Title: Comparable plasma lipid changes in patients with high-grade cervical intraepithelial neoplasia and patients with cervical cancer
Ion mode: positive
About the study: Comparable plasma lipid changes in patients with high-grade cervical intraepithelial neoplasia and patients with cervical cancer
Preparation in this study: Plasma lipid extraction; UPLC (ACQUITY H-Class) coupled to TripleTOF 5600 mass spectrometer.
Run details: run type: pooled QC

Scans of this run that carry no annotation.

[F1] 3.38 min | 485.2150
S [above 20% of base peak]: 485.2124
M [5-20%]: 365.2564

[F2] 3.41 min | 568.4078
S [above 20% of base peak]: 510.3472; 510.3599; 568.4131; 510.3408; 510.3695; 568.4064
M [5-20%]: 510.3152; 525.2130

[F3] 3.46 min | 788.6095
S [above 20% of base peak]: 788.6096
M [5-20%]: 786.1595

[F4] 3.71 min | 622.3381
S [above 20% of base peak]: 622.3344
M [5-20%]: 443.9035; 453.8867; 560.4300; 560.8782; 562.0533; 562.1874; 562.3181; 570.1044

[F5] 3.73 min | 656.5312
S [above 20% of base peak]: 656.5253; 656.5362
M [5-20%]: 524.3828
W [below 5%]: 639.5027; 59.0611

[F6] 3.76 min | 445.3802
S [above 20% of base peak]: 59.0633; 341.0238; 429.0800; 429.1034
M [5-20%]: 88.1108; 158.1253; 233.8990; 282.2556

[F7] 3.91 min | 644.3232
S [above 20% of base peak]: 644.3182; 644.3254
M [5-20%]: 546.3510
W [below 5%]: 126.0892

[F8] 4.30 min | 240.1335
S [above 20% of base peak]: 240.1330; 240.1374
M [5-20%]: 127.0874; 180.9806; 180.9730; 181.1669; 198.0857; 198.1036; 198.1593; 198.9496
W [below 5%]: 59.0634

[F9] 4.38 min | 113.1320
S [above 20% of base peak]: 55.0302; 56.0526; 57.0717; 59.0623; 67.0580; 69.0311; 69.0405; 84.0683; 84.0787; 96.0818; 113.1340

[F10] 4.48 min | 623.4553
S [above 20% of base peak]: 623.4520; 623.4591
M [5-20%]: 59.0655; 614.9333

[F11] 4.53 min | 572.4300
S [above 20% of base peak]: 572.4218; 572.4285; 563.9214
M [5-20%]: 563.9147; 89.0580

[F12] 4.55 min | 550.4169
S [above 20% of base peak]: 550.4144; 550.4210
M [5-20%]: 541.8987; 57.0706

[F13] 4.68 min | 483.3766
S [above 20% of base peak]: 483.3705; 483.3829; 474.8628; 474.8566; 474.8689
M [5-20%]: 474.8751; 177.1086; 340.2202; 382.2719; 466.3451; 474.8412; 475.3617

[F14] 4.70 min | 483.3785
S [above 20% of base peak]: 483.3800; 474.8599; 474.8537
M [5-20%]: 475.3711; 466.3727; 474.8414; 177.1143; 466.3331

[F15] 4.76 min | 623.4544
S [above 20% of base peak]: 623.4589; 623.4518
M [5-20%]: 606.9290
W [below 5%]: 59.0634

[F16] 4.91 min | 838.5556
S [above 20% of base peak]: 838.5517; 838.5435; 838.5640
M [5-20%]: 820.5368; 802.5654; 820.5165; 59.0667

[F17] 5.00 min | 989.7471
S [above 20% of base peak]: 989.7444
M [5-20%]: 643.6624; 726.4610; 884.7203; 885.7544

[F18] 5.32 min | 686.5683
S [above 20% of base peak]: 686.5630
M [5-20%]: 391.2811; 133.0802

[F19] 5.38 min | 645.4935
S [above 20% of base peak]: 645.4874; 645.4946; 645.5017
W [below 5%]: 184.0709

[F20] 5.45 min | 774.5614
S [above 20% of base peak]: 756.5496; 756.5574; 774.5632; 756.5380; 774.5554; 756.5690; 756.5224; 756.5846; 756.5107

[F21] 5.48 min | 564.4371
S [above 20% of base peak]: 564.4349; 564.4416
W [below 5%]: 59.0590

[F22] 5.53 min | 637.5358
S [above 20% of base peak]: 637.4722; 637.4650; 637.4543; 637.5328; 637.5186; 637.4793; 637.4865; 637.9681; 637.9610; 637.4971
M [5-20%]: 637.4401; 637.9896; 637.2974; 637.5649; 637.9967; 637.9360

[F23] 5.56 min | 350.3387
S [above 20% of base peak]: 350.3363
M [5-20%]: 151.0986; 333.3034; 59.0612

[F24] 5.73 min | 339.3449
S [above 20% of base peak]: 339.3456
M [5-20%]: 59.0644; 304.3043; 322.3266; 57.0769

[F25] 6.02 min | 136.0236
S [above 20% of base peak]: 136.0217; 136.0266
W [below 5%]: 73.0630; 74.0652; 81.0667; 93.0522; 93.0658; 94.0388; 108.0027; 108.0820; 118.0630; 119.0877

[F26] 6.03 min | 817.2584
S [above 20% of base peak]: 817.2571; 817.2652
M [5-20%]: 59.0622; 221.1449; 399.1930

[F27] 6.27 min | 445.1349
S [above 20% of base peak]: 59.0611; 429.0823; 341.0129

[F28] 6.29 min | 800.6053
S [above 20% of base peak]: 800.5956; 800.6156; 782.5724; 782.5487; 782.5606; 782.5803; 757.0455
M [5-20%]: 184.0706

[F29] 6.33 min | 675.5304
S [above 20% of base peak]: 675.5380; 675.5270
M [5-20%]: 657.4826; 184.0710; 338.3313; 415.2591; 507.8153; 511.9149; 518.3669; 551.9069; 553.8237; 569.7606; 587.9121; 590.8689; 591.1128

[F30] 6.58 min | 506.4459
S [above 20% of base peak]: 506.4505; 448.3774; 448.3864; 430.3865; 59.0623; 59.0667; 448.3505; 497.8766
